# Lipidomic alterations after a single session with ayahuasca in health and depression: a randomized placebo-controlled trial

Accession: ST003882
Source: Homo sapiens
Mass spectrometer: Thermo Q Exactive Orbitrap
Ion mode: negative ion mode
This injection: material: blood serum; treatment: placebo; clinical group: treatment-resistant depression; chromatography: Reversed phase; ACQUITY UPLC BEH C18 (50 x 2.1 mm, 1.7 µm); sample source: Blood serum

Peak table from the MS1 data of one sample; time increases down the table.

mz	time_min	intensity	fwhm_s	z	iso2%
213.0770	4.63	7.3e4	16	-	-
508.8129	4.63	7.0e4	9	-	-
225.1133	4.64	7.5e4	35	-	-
303.1451	4.65	6.8e4	6	-	-
389.0764	4.66	6.8e4	8	-	-
209.0672	4.66	6.1e4	10	-	-
375.2753	4.68	1.1e5	6	-	-
139.0230	4.68	7.3e4	72	-	-
141.0628	4.69	9.9e4	10	-	-
494.8281	4.69	7.0e4	12	-	-
153.0387	4.69	6.5e4	8	-	-
123.0564	4.69	6.4e4	26	-	-
564.3438	4.69	6.3e4	3	-	-
141.0112	4.71	2.6e5	20	-	-
301.1656	4.71	7.7e4	44	-	-
139.0071	4.71	6.2e4	12	-	-
213.1135	4.73	7.8e4	22	-	-
122.0248	4.73	6.7e4	9	-	-
356.9769	4.74	6.2e4	3	-	-
217.0176	4.75	1.0e5	20	-	-
249.1497	4.75	6.5e4	19	-	-
403.1969	4.75	6.2e4	8	-	-
140.9720	4.76	1.3e5	44	-	-
141.0244	4.76	1.1e5	76	-	-
125.9001	4.76	9.9e4	16	-	-
211.9315	4.76	7.4e4	10	-	-
387.2025	4.76	7.0e4	44	-	-
286.9511	4.76	6.2e4	10	-	-
230.0281	4.78	7.4e4	57	-	-
127.0764	4.78	6.5e4	72	-	-
307.2645	4.79	1.4e5	5	-	-
300.2626	4.79	8.5e4	37	-	-
214.1893	4.79	6.6e4	11	-	-
331.1763	4.79	6.4e4	30	-	-
301.1294	4.79	6.2e4	40	-	-
231.0873	4.79	6.0e4	11	-	-
146.9599	4.80	1.4e5	24	-	-
193.0870	4.80	6.6e4	15	-	-
602.3465	4.80	6.3e4	4	-	-
188.9719	4.80	6.2e4	7	-	-
141.0111	4.81	2.6e5	10	-	-
472.9170	4.81	6.4e4	7	-	-
435.8609	4.82	8.0e4	28	-	-
352.9486	4.82	7.1e4	27	-	-
445.2434	4.82	6.3e4	27	-	-
146.9707	4.84	1.2e5	91	-	-
140.9128	4.84	9.5e4	97	-	-
125.0432	4.84	8.3e4	102	-	-
146.9184	4.84	6.8e4	114	-	-
413.2206	4.84	6.2e4	6	-	-
316.9249	4.85	9.3e4	10	-	-
113.0608	4.85	9.0e4	52	-	-
169.0170	4.85	8.2e4	66	-	-
142.9098	4.85	7.3e4	23	-	-
217.0859	4.86	1.0e5	10	-	-
361.1868	4.86	6.9e4	17	-	-
415.2336	4.86	6.8e4	53	-	-
358.9457	4.86	6.2e4	7	-	-
465.2730	4.89	9.5e4	8	-	-
341.1966	4.89	9.4e4	15	-	-
189.0074	4.89	7.1e4	50	-	-
471.2817	4.90	9.6e4	5	-	-
127.9965	4.90	8.3e4	29	-	-
626.3463	4.90	7.6e4	7	-	-
624.2361	4.90	6.5e4	21	-	-
194.9400	4.90	6.3e4	17	-	-
418.9677	4.90	6.3e4	12	-	-
270.2523	4.91	1.0e5	22	-	-
229.1079	4.91	6.9e4	4	-	-
140.9735	4.92	1.2e5	9	-	-
217.1081	4.94	8.4e4	48	-	-
139.0765	4.94	7.5e4	8	-	-
239.0955	4.94	6.6e4	9	-	-
313.1292	4.94	6.3e4	4	-	-
131.0614	4.94	6.0e4	19	-	-
217.0171	4.96	1.1e5	10	-	-
216.9155	4.97	1.0e5	17	-	-
433.9550	4.99	1.1e5	30	-	-
145.0870	4.99	7.0e4	24	-	-
206.9804	4.99	6.5e4	10	-	-
225.1495	4.99	6.3e4	19	-	-
197.9631	5.00	1.6e5	59	-	-
286.9509	5.00	6.7e4	14	-	-
472.9168	5.00	6.3e4	6	-	-
146.9720	5.01	1.3e5	115	-	-
371.1705	5.01	6.2e4	29	-	-
255.1239	5.02	6.6e4	20	-	-
216.9888	5.03	1.2e5	6	-	-
291.0076	5.03	8.7e4	35	-	-
490.8730	5.03	7.8e4	12	-	-
113.0245	5.03	7.1e4	10	-	-
396.8764	5.03	6.8e4	10	-	-
256.9582	5.03	6.2e4	7	-	-
508.8121	5.05	6.0e4	10	-	-
157.9941	5.06	7.7e4	41	-	-
141.0259	5.06	7.0e4	5	-	-
231.0872	5.06	6.8e4	14	-	-
149.0094	5.06	6.6e4	7	-	-
391.3156	5.06	6.0e4	7	-	-
222.9765	5.06	6.0e4	21	-	-
183.0331	5.07	8.1e4	22	-	-
453.2894	5.08	6.7e4	10	-	-
289.1294	5.08	6.6e4	8	-	-
141.0112	5.10	2.4e5	17	-	-
299.1499	5.10	9.5e4	148	-	-
552.3307	5.10	8.0e4	11	-	-
122.0248	5.10	7.6e4	7	-	-
361.1869	5.10	6.4e4	13	-	-
136.8630	5.11	7.5e4	31	-	-
216.9175	5.12	1.4e5	30	-	-
146.9603	5.12	9.7e4	4	-	-
194.9281	5.12	8.6e4	54	-	-
578.3465	5.13	9.9e4	9	-	-
229.1443	5.13	7.6e4	34	-	-
465.3347	5.15	7.5e4	3	-	-
356.9769	5.15	7.5e4	26	-	-
597.2174	5.15	6.4e4	13	-	-
211.9314	5.15	6.1e4	5	-	-
116.0798	5.16	7.4e4	35	-	-
411.1622	5.16	7.0e4	5	-	-
315.1811	5.16	6.9e4	4	-	-
461.2395	5.16	6.8e4	8	-	-
378.0586	5.16	6.4e4	7	-	-
341.1959	5.16	6.3e4	4	-	-
148.9701	5.17	2.7e5	88	-	-
343.0369	5.17	7.3e4	6	-	-
318.0367	5.18	8.2e4	25	-	-
866.5914	5.18	6.5e4	7	-	-
249.1497	5.18	6.3e4	23	-	-
602.3464	5.19	2.9e5	9	1	-
186.1136	5.19	8.2e4	110	-	-
153.0921	5.19	7.1e4	21	-	-
113.0245	5.19	6.5e4	7	-	-
154.0146	5.19	6.3e4	19	-	-
365.2463	5.21	3.1e5	6	-	-
141.0112	5.21	2.5e5	10	-	-
375.2752	5.21	1.3e5	4	-	-
367.2435	5.21	1.1e5	5	-	-
512.8388	5.21	8.7e4	11	-	-
129.0193	5.21	7.1e4	33	-	-
391.3158	5.21	6.3e4	15	-	-
111.0200	5.22	7.3e4	7	-	-
127.0765	5.22	7.2e4	10	-	-
189.9796	5.23	7.8e4	14	-	-
550.8399	5.23	6.7e4	12	-	-
285.2073	5.24	8.2e4	43	-	-
140.9735	5.26	1.1e5	9	-	-
216.9201	5.26	1.1e5	10	-	-
127.9965	5.26	6.0e4	10	-	-
217.0892	5.27	1.4e5	19	-	-
253.1443	5.27	7.1e4	9	-	-
818.5869	5.27	6.8e4	13	-	-
141.0112	5.28	2.8e5	18	-	-
280.2363	5.28	1.2e5	39	-	-
361.0120	5.28	1.1e5	103	-	-
375.2929	5.28	7.7e4	13	-	-
403.1972	5.28	6.7e4	10	-	-
217.0133	5.31	2.7e5	18	-	-
817.5797	5.31	1.4e5	58	-	-
369.3009	5.31	7.9e4	46	-	-
255.1239	5.32	9.4e4	17	-	-
624.2358	5.32	8.0e4	13	-	-
283.1916	5.33	9.0e4	39	-	-
301.1293	5.33	6.7e4	15	-	-
216.9888	5.34	1.2e5	4	-	-
457.9983	5.34	7.8e4	33	-	-
123.0564	5.34	7.7e4	9	-	-
297.2800	5.34	7.3e4	11	-	-
352.9486	5.34	6.6e4	9	-	-
356.9771	5.34	6.6e4	3	-	-
251.1482	5.38	8.3e4	53	-	-
333.1555	5.39	6.2e4	7	-	-
217.0174	5.40	1.3e5	19	-	-
257.1396	5.42	9.6e4	213	-	-
591.2800	5.43	2.2e5	6	1	58
337.2362	5.43	1.8e5	14	-	-
145.0869	5.43	9.6e4	75	-	-
206.9805	5.43	8.6e4	9	-	-
231.0873	5.43	7.9e4	15	-	-
512.8379	5.43	6.6e4	12	-	-
316.9245	5.43	6.4e4	15	-	-
280.9740	5.44	3.2e5	10	-	-
618.2984	5.44	3.2e5	6	1	-
312.1722	5.44	2.0e5	11	-	-
513.3029	5.44	1.7e5	6	1	-
445.2584	5.44	1.4e5	4	-	-
389.0788	5.44	1.3e5	4	-	-
176.9810	5.44	1.3e5	13	-	-
372.2752	5.44	1.2e5	4	-	-
282.9713	5.44	1.2e5	15	-	-
531.2840	5.44	1.1e5	4	-	-
294.1792	5.44	9.5e4	14	-	-
616.3254	5.44	9.3e4	13	-	-
171.0663	5.44	8.9e4	12	-	-
301.0776	5.44	7.5e4	59	-	-
159.9757	5.44	6.9e4	6	-	-
332.8840	5.44	6.8e4	13	-	-
158.9754	5.45	3.6e5	11	-	-
326.1877	5.45	2.7e5	10	-	-
389.0879	5.45	1.9e5	5	-	-
